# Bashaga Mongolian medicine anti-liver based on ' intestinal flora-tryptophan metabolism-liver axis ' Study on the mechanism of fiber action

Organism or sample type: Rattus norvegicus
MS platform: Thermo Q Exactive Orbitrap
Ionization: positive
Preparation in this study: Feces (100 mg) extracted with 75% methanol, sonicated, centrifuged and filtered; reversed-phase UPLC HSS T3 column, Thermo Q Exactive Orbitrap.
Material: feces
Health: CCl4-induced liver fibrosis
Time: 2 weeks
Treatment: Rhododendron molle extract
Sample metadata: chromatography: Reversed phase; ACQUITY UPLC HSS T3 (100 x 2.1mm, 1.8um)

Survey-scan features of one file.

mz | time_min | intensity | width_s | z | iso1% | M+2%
258.0975 | 1.72 | 1.7e5 | 11 | - | - | -
255.1338 | 1.75 | 1.8e6 | 11 | - | - | -
176.0918 | 1.75 | 1.7e6 | 11 | - | - | -
148.1395 | 1.75 | 1.7e6 | 11 | - | - | -
245.1132 | 1.75 | 1.5e6 | 11 | - | - | -
246.1085 | 1.75 | 1.4e6 | 11 | - | - | -
140.0707 | 1.75 | 1.4e6 | 11 | - | - | -
190.1075 | 1.75 | 1.3e6 | 15 | - | - | -
114.0665 | 1.75 | 1.2e6 | 11 | - | - | -
154.0499 | 1.75 | 1.2e6 | 11 | - | - | -
149.1305 | 1.75 | 1.0e6 | 11 | - | - | -
150.1374 | 1.75 | 9.9e5 | 9 | - | - | -
148.1381 | 1.75 | 9.5e5 | 11 | - | - | -
188.0918 | 1.75 | 8.8e5 | 13 | - | - | -
208.1544 | 1.75 | 7.5e5 | 19 | - | - | -
227.1139 | 1.75 | 6.8e5 | 13 | - | - | -
259.1400 | 1.75 | 6.1e5 | 11 | - | - | -
301.1506 | 1.75 | 5.9e5 | 15 | - | - | -
123.0556 | 1.75 | 5.5e5 | 17 | - | - | -
232.1180 | 1.75 | 5.1e5 | 13 | - | - | -
307.1497 | 1.75 | 5.0e5 | 11 | - | - | -
173.0921 | 1.75 | 5.0e5 | 9 | - | - | -
230.1136 | 1.75 | 4.8e5 | 11 | - | - | -
248.1129 | 1.75 | 4.8e5 | 11 | - | - | -
277.1394 | 1.75 | 4.7e5 | 13 | - | - | -
303.1186 | 1.75 | 4.7e5 | 15 | - | - | -
280.1391 | 1.75 | 4.5e5 | 11 | - | - | -
229.1296 | 1.75 | 4.5e5 | 13 | - | - | -
201.0871 | 1.75 | 4.3e5 | 11 | - | - | -
203.1027 | 1.75 | 4.2e5 | 19 | - | - | -
222.0543 | 1.75 | 4.1e5 | 11 | - | - | -
187.1078 | 1.75 | 4.1e5 | 13 | - | - | -
185.0922 | 1.75 | 4.0e5 | 13 | - | - | -
171.0765 | 1.75 | 3.8e5 | 15 | - | - | -
217.1185 | 1.75 | 3.6e5 | 17 | - | - | -
292.1394 | 1.75 | 3.4e5 | 17 | - | - | -
215.1028 | 1.75 | 3.4e5 | 9 | - | - | -
222.0874 | 1.75 | 3.3e5 | 9 | - | - | -
186.1126 | 1.75 | 3.3e5 | 15 | - | - | -
243.1340 | 1.75 | 3.2e5 | 13 | - | - | -
218.1137 | 1.75 | 3.0e5 | 15 | - | - | -
222.1336 | 1.75 | 2.9e5 | 9 | - | - | -
142.0862 | 1.75 | 2.9e5 | 17 | - | - | -
288.1440 | 1.75 | 2.8e5 | 24 | - | - | -
197.0558 | 1.75 | 2.8e5 | 9 | - | - | -
234.0973 | 1.75 | 2.7e5 | 24 | - | - | -
118.1230 | 1.75 | 2.6e5 | 22 | - | - | -
254.1135 | 1.75 | 2.4e5 | 28 | - | - | -
262.1286 | 1.75 | 2.3e5 | 28 | - | - | -
155.0815 | 1.75 | 2.3e5 | 11 | - | - | -
266.1235 | 1.75 | 2.2e5 | 30 | - | - | -
163.9403 | 1.75 | 2.1e5 | 26 | - | - | -
258.1449 | 1.75 | 2.0e5 | 19 | - | - | -
158.0924 | 1.75 | 2.0e5 | 15 | - | - | -
228.0979 | 1.75 | 2.0e5 | 37 | - | - | -
174.0874 | 1.75 | 1.8e5 | 19 | - | - | -
200.0920 | 1.75 | 1.7e5 | 17 | - | - | -
112.0761 | 1.75 | 1.7e5 | 17 | - | - | -
160.1332 | 1.79 | 1.5e6 | 11 | - | - | -
202.0823 | 1.79 | 9.5e5 | 13 | - | - | -
266.1598 | 1.79 | 9.1e5 | 13 | - | - | -
198.0874 | 1.79 | 7.8e5 | 13 | - | - | -
295.0111 | 1.79 | 7.0e5 | 17 | - | - | -
320.1451 | 1.79 | 6.1e5 | 11 | - | - | -
184.0606 | 1.79 | 5.8e5 | 15 | - | - | -
290.1346 | 1.79 | 5.6e5 | 11 | - | - | -
219.0976 | 1.79 | 5.2e5 | 11 | - | - | -
308.1270 | 1.79 | 4.7e5 | 9 | - | - | -
148.1415 | 1.79 | 4.6e5 | 11 | - | - | -
170.0812 | 1.79 | 4.3e5 | 13 | - | - | -
129.1024 | 1.79 | 3.7e5 | 15 | - | - | -
389.1917 | 1.79 | 3.7e5 | 9 | - | - | -
204.1231 | 1.79 | 3.6e5 | 15 | - | - | -
242.1023 | 1.79 | 3.6e5 | 11 | - | - | -
128.0708 | 1.79 | 3.4e5 | 13 | - | - | -
172.0969 | 1.79 | 3.2e5 | 15 | - | - | -
322.1494 | 1.79 | 2.9e5 | 11 | - | - | -
203.1391 | 1.79 | 2.8e5 | 7 | - | - | -
172.1082 | 1.79 | 2.8e5 | 9 | - | - | -
306.1548 | 1.79 | 2.8e5 | 15 | - | - | -
202.1074 | 1.79 | 2.7e5 | 19 | - | - | -
260.1240 | 1.79 | 2.7e5 | 11 | - | - | -
245.1241 | 1.79 | 2.7e5 | 11 | - | - | -
275.1236 | 1.79 | 2.5e5 | 15 | - | - | -
213.1234 | 1.79 | 2.5e5 | 22 | - | - | -
126.0664 | 1.79 | 2.4e5 | 9 | - | - | -
340.1602 | 1.79 | 2.4e5 | 9 | - | - | -
276.1442 | 1.79 | 2.3e5 | 9 | - | - | -
231.1705 | 1.79 | 2.2e5 | 7 | - | - | -
159.1130 | 1.79 | 2.2e5 | 13 | - | - | -
188.1030 | 1.79 | 2.2e5 | 11 | - | - | -
229.1183 | 1.79 | 2.2e5 | 15 | - | - | -
239.1391 | 1.79 | 2.2e5 | 9 | - | - | -
289.1394 | 1.79 | 2.1e5 | 19 | - | - | -
200.1283 | 1.79 | 2.0e5 | 7 | - | - | -
231.0977 | 1.79 | 1.9e5 | 24 | - | - | -
240.0980 | 1.79 | 1.9e5 | 11 | - | - | -
259.1290 | 1.79 | 1.8e5 | 32 | - | - | -
261.1083 | 1.79 | 1.8e5 | 26 | - | - | -
146.1540 | 1.83 | 7.4e5 | 15 | - | - | -
